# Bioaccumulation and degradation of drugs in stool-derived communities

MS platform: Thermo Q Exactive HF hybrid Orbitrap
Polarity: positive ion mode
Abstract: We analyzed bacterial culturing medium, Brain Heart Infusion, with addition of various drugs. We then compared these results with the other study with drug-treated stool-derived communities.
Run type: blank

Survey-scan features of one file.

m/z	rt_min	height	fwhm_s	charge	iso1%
132.096	1.17	9.4e4	5	-	-
182.998	1.17	9.0e4	3	-	-
174.128	1.17	8.6e4	31	-	-
197.167	1.17	7.5e4	6	-	-
138.103	1.17	6.9e4	19	-	-
536.166	1.17	6.5e4	7	-	-
300.202	1.17	6.1e4	17	-	-
163.129	1.17	9.5e4	3	-	-
214.149	1.17	9.5e4	13	-	-
271.167	1.17	9.0e4	18	-	-
358.201	1.17	6.4e4	7	-	-
226.180	1.17	5.9e4	4	-	-
230.248	1.17	5.6e4	10	-	-
207.124	1.18	7.9e5	75	-	-
198.177	1.18	1.9e5	11	-	-
538.539	1.18	1.9e5	33	-	-
330.931	1.18	8.4e4	18	-	-
259.148	1.18	6.4e4	4	-	-
158.096	1.18	6.0e4	5	-	-
214.105	1.19	8.1e4	3	-	-
318.793	1.19	5.4e4	5	-	-
198.133	1.19	5.3e4	6	-	-
345.894	1.20	1.2e5	9	-	-
214.145	1.20	1.0e5	8	-	-
228.232	1.20	1.0e5	25	-	-
196.048	1.20	9.3e4	9	-	-
168.920	1.20	7.3e4	25	-	-
173.128	1.20	6.5e4	4	-	-
309.227	1.20	6.4e4	7	-	-
167.082	1.20	6.2e4	7	-	-
120.026	1.20	5.0e4	4	-	-
77.039	1.20	1.3e5	7	-	-
140.043	1.20	1.3e5	6	-	-
139.999	1.20	1.2e5	15	-	-
99.014	1.20	1.0e5	3	-	-
197.001	1.20	9.9e4	7	-	-
415.212	1.20	7.8e4	12	-	-
153.091	1.20	7.3e4	4	-	-
482.405	1.20	5.9e4	5	-	-
148.112	1.20	5.5e4	5	-	-
143.126	1.20	5.1e4	7	-	-
338.342	1.21	4.7e5	73	-	-
156.138	1.21	3.5e5	31	-	-
182.939	1.21	9.6e4	12	-	-
95.974	1.21	8.5e4	15	-	-
167.107	1.21	6.2e4	3	-	-
254.140	1.21	6.1e4	7	-	-
123.965	1.21	5.8e4	9	-	-
208.170	1.21	5.6e4	2	-	-
319.889	1.21	4.8e4	5	-	-
80.021	1.21	4.3e4	4	-	-
158.118	1.22	7.9e5	119	-	-
193.143	1.22	1.7e5	41	-	-
159.030	1.22	7.0e4	5	-	-
133.032	1.22	6.4e4	3	-	-
163.098	1.22	5.6e4	5	-	-
282.279	1.22	5.4e4	4	-	-
210.170	1.22	5.1e4	5	-	-
213.123	1.22	4.9e4	3	-	-
180.102	1.22	4.8e4	3	-	-
196.180	1.22	1.8e5	21	-	-
182.995	1.22	1.7e5	7	-	-
240.991	1.22	9.7e4	9	-	-
273.053	1.22	8.3e4	31	-	-
196.154	1.22	8.1e4	14	-	-
196.184	1.22	7.4e4	10	-	-
151.087	1.22	5.3e4	2	-	-
173.996	1.22	4.1e4	3	-	-
198.149	1.23	5.7e4	4	-	-
133.099	1.23	5.4e4	5	-	-
424.363	1.23	5.3e4	7	-	-
208.108	1.24	1.2e5	31	-	-
388.342	1.24	6.0e4	3	-	-
124.080	1.24	5.4e4	2	-	-
256.175	1.24	5.2e4	2	-	-
395.796	1.24	5.7e4	8	-	-
110.522	1.25	2.2e5	10	-	-
202.975	1.25	1.1e5	56	-	-
190.967	1.25	7.1e4	27	-	-
150.128	1.25	6.5e4	33	-	-
199.169	1.25	5.2e4	3	-	-
140.071	1.25	4.7e4	4	-	-
104.071	1.26	4.2e5	11	-	-
251.128	1.26	5.4e4	8	-	-
196.189	1.26	5.1e4	2	-	-
134.060	1.26	4.8e4	4	-	-
208.154	1.26	4.7e4	5	-	-
132.096	1.26	8.8e4	6	-	-
138.103	1.26	5.7e4	9	-	-
108.045	1.27	1.1e5	61	-	-
77.039	1.27	1.0e5	3	-	-
337.121	1.27	6.9e4	14	-	-
330.264	1.27	5.8e4	6	-	-
173.128	1.27	5.6e4	3	-	-
174.957	1.27	5.1e4	11	-	-
198.177	1.28	2.0e5	10	-	-
182.976	1.28	1.7e5	12	-	-
241.002	1.28	9.4e4	45	-	-
610.624	1.28	8.5e4	22	-	-
93.074	1.28	7.3e4	3	-	-
